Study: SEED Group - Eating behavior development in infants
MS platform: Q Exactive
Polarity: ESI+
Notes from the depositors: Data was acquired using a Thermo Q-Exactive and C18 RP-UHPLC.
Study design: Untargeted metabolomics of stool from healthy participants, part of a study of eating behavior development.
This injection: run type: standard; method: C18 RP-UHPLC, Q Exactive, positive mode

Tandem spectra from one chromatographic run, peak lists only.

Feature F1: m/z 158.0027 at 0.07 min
mz	55.9348	78.9971	84.9597	88.9684	90.9476	97.0075	106.9918	125.0024	125.9609	128.9505	135.9452	146.9611	153.9557	158.0028
RelativeIntensity	8	10	2	2	2	43	48	100	2	9	4	5	2	2

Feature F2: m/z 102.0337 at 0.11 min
mz	55.0547	56.9652	57.0339	60.0448	60.9580	70.0128	74.9755	78.9971	79.0180	83.0491	84.9597	85.0284	88.0231	97.0075
RelativeIntensity	3	100	2	4	2	9	2	3	58	2	24	4	22	18

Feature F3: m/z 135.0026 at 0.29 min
mz	56.9652	58.0655	62.9821	84.9597	97.0076	102.9701	111.0234	113.0188	113.9636	120.0235	120.9807	122.0191	125.9859	135.0027
RelativeIntensity	12	31	5	100	11	22	12	7	4	18	9	17	3	8

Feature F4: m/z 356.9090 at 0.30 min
mz	90.9766	220.9345	238.9451	288.9212	320.8577	338.8685
RelativeIntensity	100	65	1	24	3	2

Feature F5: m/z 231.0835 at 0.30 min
mz	56.9652	84.9597	101.0030	102.9701	174.9000	175.0277	175.9553	185.0119	192.9105	203.0223	203.9337	208.9547	210.9210	231.0841
RelativeIntensity	15	100	16	20	15	12	18	14	58	44	14	16	33	20

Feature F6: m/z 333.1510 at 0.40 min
mz	84.9598	135.0031	204.9342	227.1993	294.9310	308.3658	310.3784	315.0712	317.3753	319.3830	319.8836	326.3779	329.8948	333.1519
RelativeIntensity	9	13	2	19	3	2	9	2	3	10	3	2	3	100

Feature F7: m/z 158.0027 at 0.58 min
mz	55.9348	78.9971	84.9597	97.0076	106.9919	111.9683	112.1120	125.0024	125.9609	128.9506	135.9453	146.9612	153.9558	158.0028
RelativeIntensity	5	9	2	44	47	1	2	100	1	7	3	4	2	2

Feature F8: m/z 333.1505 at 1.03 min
mz	57.0701	84.9594	135.0026	149.0595	227.2005	294.9306	302.8939	310.3793	319.3824	319.8859	321.8874	329.8944	330.8865	333.1515
RelativeIntensity	2	4	23	3	27	2	2	3	4	3	3	3	2	100

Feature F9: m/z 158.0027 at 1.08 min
mz	55.9348	78.9971	84.9596	88.9684	97.0075	106.9918	111.9681	112.1118	125.0023	128.9505	135.9452	146.9611	153.9557	158.0026
RelativeIntensity	5	9	2	1	43	45	1	1	100	5	2	3	2	2

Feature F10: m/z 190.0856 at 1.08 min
mz	56.9651	84.9597	102.9701	120.9806	121.9659	161.9578	163.0274	166.9499	167.9778	170.9630	172.0964	175.9552	184.9604	190.0860
RelativeIntensity	7	77	16	6	9	13	3	7	3	7	3	34	21	100

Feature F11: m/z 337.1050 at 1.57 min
mz	268.9208	286.9313	290.8962	291.8968	294.9173	295.9178	296.9146	308.9072	309.9079	314.8801	314.9260	318.9046	320.8868	337.1042
RelativeIntensity	5	16	100	16	15	30	26	94	7	22	52	26	5	57

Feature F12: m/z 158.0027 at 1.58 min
mz	55.9348	78.9971	84.9596	97.0075	106.9918	112.1119	125.0024	125.9608	128.9505	135.9451	146.9612	148.0182	153.9557	158.0027
RelativeIntensity	4	8	2	44	44	2	100	1	5	3	3	1	2	2

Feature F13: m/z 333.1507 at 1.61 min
mz	84.9597	135.0026	149.0591	227.2004	299.9774	310.3766	314.8810	317.3714	318.8781	319.3827	320.8853	329.8947	331.3704	333.1514
RelativeIntensity	7	26	4	23	2	3	2	2	2	8	8	4	2	100

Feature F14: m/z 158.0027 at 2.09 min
mz	55.9348	78.9971	84.9596	97.0075	106.9918	112.1118	125.0023	128.9505	135.9452	146.9611	148.0183	153.9558	158.0027
RelativeIntensity	3	9	2	44	45	1	100	3	2	2	1	1	2

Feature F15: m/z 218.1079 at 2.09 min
mz	84.9597	102.9701	149.0122	180.9312	182.9355	190.0869	191.9409	194.9431	199.9961	200.1279	200.1638	200.9256	200.9465	218.1081
RelativeIntensity	25	6	6	8	8	6	22	23	5	100	5	7	18	39

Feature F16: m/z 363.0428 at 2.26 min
mz	84.9586	180.0443	198.0547	208.0391	226.0498	232.9273	271.0860	317.0360	335.0476	336.0505	344.0533	353.0589	354.0615	363.0431
RelativeIntensity	7	7	4	28	12	3	4	7	43	3	7	100	7	51

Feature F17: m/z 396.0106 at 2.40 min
mz	58.9954	231.9948	272.0007	290.0100	308.9756	326.9890	344.9996	346.0027	350.8740	363.0103	364.0119	368.8869	372.9946	378.8705
RelativeIntensity	3	2	7	6	3	16	100	6	2	24	2	3	4	7

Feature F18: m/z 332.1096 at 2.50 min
mz	84.9595	95.0856	135.0023	149.0597	232.9277	290.8955	299.8168	303.8964	308.9041	313.8954	320.8847	321.3850	329.8911	332.1099
RelativeIntensity	3	1	18	8	2	3	2	2	2	1	5	2	3	100

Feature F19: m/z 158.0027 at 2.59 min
mz	55.9348	78.9971	84.9597	97.0075	106.9918	112.1119	125.0024	128.9505	146.9612	148.0182	158.0028
RelativeIntensity	2	9	1	44	46	1	100	2	1	1	2

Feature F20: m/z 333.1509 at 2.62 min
mz	84.9597	135.0027	149.0597	151.8181	227.2004	236.9651	293.8927	300.1214	302.8922	310.3770	311.8988	319.3829	329.9001	333.1516
RelativeIntensity	4	26	4	2	35	8	2	2	6	2	2	3	3	100

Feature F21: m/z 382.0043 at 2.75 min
mz	108.0442	171.1378	322.9693	340.9780	358.9886	359.9932	376.9610	376.9992	382.0045
RelativeIntensity	3	3	1	14	100	5	1	20	1

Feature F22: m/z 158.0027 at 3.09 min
mz	55.9348	78.9971	84.9597	97.0075	106.9919	112.1119	125.0024	128.9505	148.0184	158.0028
RelativeIntensity	2	9	2	44	47	1	100	2	1	2

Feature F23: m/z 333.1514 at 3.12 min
mz	84.9597	103.0022	135.0027	149.0600	227.2002	258.3103	289.1240	294.9326	311.9001	321.3801	333.1516
RelativeIntensity	4	2	34	4	28	2	2	3	3	3	100

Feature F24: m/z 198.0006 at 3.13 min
mz	84.9597	97.0075	106.9918	125.0024	156.9743	158.0027	170.1177	174.9848	175.9552	175.9838	176.0129	179.9902	184.9603	198.0007
RelativeIntensity	5	2	6	14	8	7	2	100	4	2	4	4	1	37

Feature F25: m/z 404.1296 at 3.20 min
mz	204.9319	232.9279	250.9394	258.7685	298.0680	326.0626	344.8672	358.0898	362.8705	369.1797	372.1046	380.8829	400.4033	404.1321
RelativeIntensity	3	30	12	2	11	5	3	35	28	4	28	10	3	100

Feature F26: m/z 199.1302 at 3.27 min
mz	84.9597	97.0076	106.9919	125.0025	128.9506	158.0028	174.9848	175.9553	175.9843	176.0132	176.9807	184.9606	194.9911	199.1299
RelativeIntensity	26	19	48	100	7	46	39	15	13	24	48	8	8	18

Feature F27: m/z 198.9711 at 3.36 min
mz	74.0966	84.9597	97.0075	102.9701	106.9919	125.0025	156.9743	158.0028	174.9848	175.9553	175.9843	176.0132	176.9803	184.9603
RelativeIntensity	4	16	14	4	35	80	8	35	100	11	10	20	13	5

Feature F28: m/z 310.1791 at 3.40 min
mz	58.0655	191.0854	205.1011	217.1012	219.1168	229.1008	238.0860	258.9368	268.9211	282.0753	286.9316	287.9328	304.9419	310.1792
RelativeIntensity	37	10	16	7	8	7	8	14	18	9	85	6	6	100

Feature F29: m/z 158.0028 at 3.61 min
mz	55.9348	56.9652	78.9971	84.9597	97.0075	106.9919	112.0755	112.1119	125.0024	128.9505	130.0078	148.0184	158.0028
RelativeIntensity	1	1	8	2	43	44	1	2	100	1	1	2	2

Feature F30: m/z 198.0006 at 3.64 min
mz	84.9597	97.0075	106.9919	125.0025	156.9743	158.0029	170.1176	174.9849	175.9555	175.9834	176.0130	179.9901	184.9609	198.0008
RelativeIntensity	6	3	10	21	8	10	2	100	4	2	6	4	2	35

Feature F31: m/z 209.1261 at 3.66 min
mz	84.9597	102.9702	112.0755	120.9806	125.9861	143.9967	174.9847	175.9845	176.9807	184.9691	185.9690	186.9647	203.9381	209.1263
RelativeIntensity	100	20	6	8	12	29	17	5	6	58	24	25	6	17

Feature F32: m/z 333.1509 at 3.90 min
mz	84.9599	92.8696	125.8845	135.0028	149.0591	151.9861	214.9533	227.2002	236.9258	236.9666	264.9604	302.8976	320.8865	333.1515
RelativeIntensity	3	2	2	37	10	2	4	30	2	4	3	2	3	100

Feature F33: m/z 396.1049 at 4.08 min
mz	70.9855	89.0596	117.9525	125.1534	150.0144	200.9611	203.0386	204.0327	228.2036	350.8741	368.8757	378.8707	396.1048
RelativeIntensity	5	21	5	5	5	5	6	12	8	7	42	46	100

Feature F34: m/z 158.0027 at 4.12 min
mz	55.9348	56.9652	78.9971	84.9597	97.0075	106.9918	112.0755	112.1119	125.0024	128.9505	130.0077	148.0182	158.0028
RelativeIntensity	1	1	7	3	43	41	1	2	100	1	1	2	2

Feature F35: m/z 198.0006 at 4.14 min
mz	84.9596	97.0075	106.9918	125.0024	156.9742	158.0028	170.1175	174.9848	175.9556	175.9839	176.0129	179.9901	184.9602	198.0007
RelativeIntensity	8	5	14	33	7	15	4	100	5	2	9	4	2	39

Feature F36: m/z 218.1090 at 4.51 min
mz	56.9652	84.9598	131.0016	149.0120	154.9416	162.9207	172.9528	180.9316	190.0856	199.9964	200.1280	200.9255	201.1310	218.1082
RelativeIntensity	7	16	3	6	3	5	15	6	7	6	100	8	6	61

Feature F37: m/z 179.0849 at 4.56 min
mz	56.9652	84.9598	97.9913	102.9702	108.0443	116.0019	134.0121	152.0708	156.9743	161.9581	162.0913	174.9849	175.9554	179.0854
RelativeIntensity	30	21	12	4	4	10	3	4	6	4	5	100	5	38

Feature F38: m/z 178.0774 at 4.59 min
mz	56.9652	84.9598	88.0211	102.9702	116.0702	120.9811	132.0798	155.9738	161.9580	163.9623	170.9636	172.9510	175.9552	178.0768
RelativeIntensity	10	96	8	19	7	11	7	8	25	13	12	8	31	100

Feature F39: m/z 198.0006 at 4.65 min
mz	84.9597	97.0075	102.9703	106.9918	125.0024	156.9745	158.0028	170.1178	174.9848	175.9554	176.0130	179.9901	184.9612	198.0007
RelativeIntensity	12	7	3	20	47	7	21	6	100	7	13	3	5	40

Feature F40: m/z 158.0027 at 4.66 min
mz	56.9652	57.0702	78.9971	84.9597	90.9765	97.0075	102.0912	106.9918	112.0755	112.1119	125.0024	128.0192	148.0183	158.0026
RelativeIntensity	2	2	8	3	2	46	7	41	2	4	100	2	2	2

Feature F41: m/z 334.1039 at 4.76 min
mz	89.0601	90.9765	93.9732	128.1696	136.0066	227.2010	228.1017	228.2045	229.1096	274.1443	288.1227	306.0754	314.0941	334.1045
RelativeIntensity	1	13	1	1	2	10	2	2	2	2	12	2	2	100

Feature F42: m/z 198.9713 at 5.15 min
mz	74.0966	84.9597	97.0076	102.9702	106.9919	125.0025	128.9507	158.0029	163.9625	174.9850	175.9553	176.0130	176.9810	184.9605
RelativeIntensity	6	17	15	4	45	100	5	46	4	27	8	24	10	5

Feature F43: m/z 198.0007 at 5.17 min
mz	84.9598	97.0076	106.9919	125.0025	156.9745	158.0028	163.9624	170.1176	174.9849	175.9554	176.0133	179.9904	184.9607	198.0008
RelativeIntensity	20	9	31	72	8	38	9	13	100	7	19	5	6	40

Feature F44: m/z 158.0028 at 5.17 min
mz	56.9652	78.9971	84.0809	84.9597	86.0964	90.9766	97.0076	102.0913	106.9919	112.0755	112.1120	125.0025	128.0193	148.0184
RelativeIntensity	2	8	2	4	2	3	45	4	41	3	6	100	2	2

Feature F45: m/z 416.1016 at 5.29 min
mz	89.0578	89.0640	102.1256	133.0836	268.0964	316.0852	328.0839	333.1115	334.0953	370.0595	371.0757	398.0910	399.0942	416.1017
RelativeIntensity	22	5	8	15	5	40	5	8	10	8	4	100	9	27

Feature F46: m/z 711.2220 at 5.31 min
mz	298.0740	316.0852	328.0852	334.0961	346.0953	360.0749	370.0599	388.0688	398.0911	399.0941	416.1014	417.1046
RelativeIntensity	2	14	2	4	2	2	5	1	100	7	26	2

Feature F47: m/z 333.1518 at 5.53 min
mz	135.0028	144.9671	149.0597	191.7901	227.2005	236.9662	287.1450	322.3579	333.1515
RelativeIntensity	54	3	15	3	38	6	3	3	100

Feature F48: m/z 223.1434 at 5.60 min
mz	113.9637	131.9742	141.9586	155.9747	156.9826	159.9692	176.9807	177.9564	181.1337	194.9910	195.1492	199.9965	200.9724	223.1437
RelativeIntensity	21	8	17	18	6	21	100	10	5	18	8	93	9	8

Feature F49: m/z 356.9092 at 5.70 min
mz	73.0285	81.0701	89.0597	90.9766	107.0856	109.1004	127.8330	220.9128	220.9346	288.9213	318.8722	320.8587	328.8900	338.8684
RelativeIntensity	2	2	4	100	2	2	2	2	65	18	2	7	2	2

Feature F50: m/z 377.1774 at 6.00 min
mz	128.9468	184.9968	210.2456	227.2005	290.8961	308.9073	317.8000	336.1190	377.1782
RelativeIntensity	3	3	3	68	45	39	4	17	100

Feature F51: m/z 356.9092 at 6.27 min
mz	73.0287	81.0695	89.0598	90.9766	140.9766	158.9643	177.0183	220.9346	265.1227	288.9215	320.8581	338.8688
RelativeIntensity	1	2	3	100	1	2	1	63	2	22	7	3

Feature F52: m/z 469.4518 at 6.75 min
mz	65.9460	86.0964	135.0030	171.1373	469.4502
RelativeIntensity	5	8	9	11	100

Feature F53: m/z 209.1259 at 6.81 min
mz	56.9651	84.9597	85.9632	102.9702	112.0757	120.9808	125.9861	143.9967	145.0006	150.0917	162.0077	164.1066	186.9643	209.1261
RelativeIntensity	2	100	4	21	3	9	14	33	3	2	4	2	2	14

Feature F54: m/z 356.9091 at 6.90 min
mz	72.9559	73.0285	85.0220	89.0594	90.9765	157.9942	158.9648	219.9953	220.9345	288.9214	320.8594	338.8691	351.2034
RelativeIntensity	1	2	1	2	100	1	1	1	60	17	7	2	1

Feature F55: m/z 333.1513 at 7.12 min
mz	71.0635	135.0025	135.1150	149.0598	150.0638	227.2004	236.9659	333.1514
RelativeIntensity	2	37	2	4	3	35	3	100

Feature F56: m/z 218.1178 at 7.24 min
mz	82.9449	87.0439	95.0496	142.8901	144.0809	162.0915	172.0750	190.0867	200.0717	200.1278	200.1647	200.2001	200.9261	218.1167
RelativeIntensity	10	4	3	3	3	6	4	11	4	100	4	3	4	70

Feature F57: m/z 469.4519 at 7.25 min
mz	66.9400	69.0169	128.8930	135.0029	160.8555	171.1375	305.7925	347.1491	384.3653	399.7409	469.4516
RelativeIntensity	3	3	3	12	4	7	3	3	5	4	100

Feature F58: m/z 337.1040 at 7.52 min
mz	103.9660	132.9883	181.0240	184.8887	290.8966	308.9063	337.0990
RelativeIntensity	9	10	10	12	41	16	100

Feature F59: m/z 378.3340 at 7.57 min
mz	89.0596	106.9504	184.8898	227.2003	228.2046	255.2308	290.8978	344.0526	360.8507	378.3340
RelativeIntensity	5	9	5	45	10	4	8	4	5	100

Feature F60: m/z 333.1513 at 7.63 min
mz	62.9822	91.0542	129.9871	135.0027	141.9280	149.0595	196.8474	227.1999	277.8139	291.8659	333.1521
RelativeIntensity	2	5	3	11	3	6	2	30	3	3	100

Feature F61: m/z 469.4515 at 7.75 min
mz	117.8775	129.9873	171.1383	197.8840	350.9382	369.7703	436.7955	469.4514
RelativeIntensity	2	5	6	3	3	3	3	100

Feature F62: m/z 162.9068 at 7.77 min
mz	58.0654	61.0290	69.0338	85.0286	94.1013	99.0436	105.0333	113.9634	121.0644	131.9732	145.0758
RelativeIntensity	38	37	57	41	41	39	54	100	71	49	48

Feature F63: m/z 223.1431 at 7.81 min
mz	113.9634	114.9481	131.9741	132.9585	137.9640	141.9587	153.9589	155.9746	156.9824	159.9691	174.9930	177.9562	200.9721	223.1427
RelativeIntensity	19	10	9	12	18	10	9	100	32	16	20	61	71	15

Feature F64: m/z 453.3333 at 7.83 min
mz	59.9896	105.0553	121.0512	141.9520	171.1373	187.0363	336.3251	364.8032	453.3348
RelativeIntensity	5	5	4	5	12	100	7	6	31

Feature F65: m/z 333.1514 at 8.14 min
mz	62.9823	89.0586	95.9058	129.9875	135.0031	149.0591	227.2010	286.8616	291.8661	309.8755	333.1513
RelativeIntensity	4	2	2	14	4	3	22	4	4	3	100

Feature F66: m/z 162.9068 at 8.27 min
mz	61.0289	81.0702	105.0337	113.9635	116.0526	121.0645	134.0963	139.0024	155.9626	162.9072
RelativeIntensity	52	50	100	62	61	77	57	51	50	82

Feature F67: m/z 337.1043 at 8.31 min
mz	89.9410	95.9746	108.0192	184.8888	193.8852	200.8625	337.0996
RelativeIntensity	6	7	8	87	9	34	100

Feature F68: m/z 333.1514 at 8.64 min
mz	51.8997	62.9819	83.9751	86.0828	90.9767	90.9922	129.9877	149.0601	227.2003	286.8600	309.8766	333.1517
RelativeIntensity	2	3	2	2	2	2	16	3	15	3	3	100

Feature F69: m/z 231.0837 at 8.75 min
mz	58.0654	75.0442	86.0963	90.9767	98.0965	100.0280	124.9639	136.9963	148.0871	184.8887	185.8892	214.1423	231.0845
RelativeIntensity	3	7	4	11	3	3	3	3	7	100	7	5	22

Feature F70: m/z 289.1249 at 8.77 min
mz	64.9773	76.9297	90.9765	184.8885	217.1415	220.9337	289.1251
RelativeIntensity	2	3	13	4	3	3	100

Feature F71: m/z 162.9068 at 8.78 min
mz	61.9884	105.0335	116.0528	121.0648	123.1539	134.0602	162.9072
RelativeIntensity	22	44	42	54	23	33	100

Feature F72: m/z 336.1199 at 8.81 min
mz	90.9764	158.9639	200.8627	336.1201
RelativeIntensity	34	15	22	100

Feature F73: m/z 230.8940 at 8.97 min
mz	72.0810	90.9765	98.0600	120.1214	120.1449	148.0871	171.8699	184.8888	190.0006	195.0185	212.1279
RelativeIntensity	3	4	3	2	2	9	2	100	2	2	8

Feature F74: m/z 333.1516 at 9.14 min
mz	56.0149	62.9821	74.0897	90.9763	128.1148	129.9874	197.9740	333.1512
RelativeIntensity	2	14	2	5	2	52	9	100

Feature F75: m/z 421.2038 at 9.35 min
mz	80.9480	90.9765	117.1196	124.8623	146.9818	200.0747	216.9212	226.9509	227.1991	244.8594	285.8136	310.0410	382.9955	421.2015
RelativeIntensity	16	26	4	4	8	4	14	5	5	4	7	4	4	100
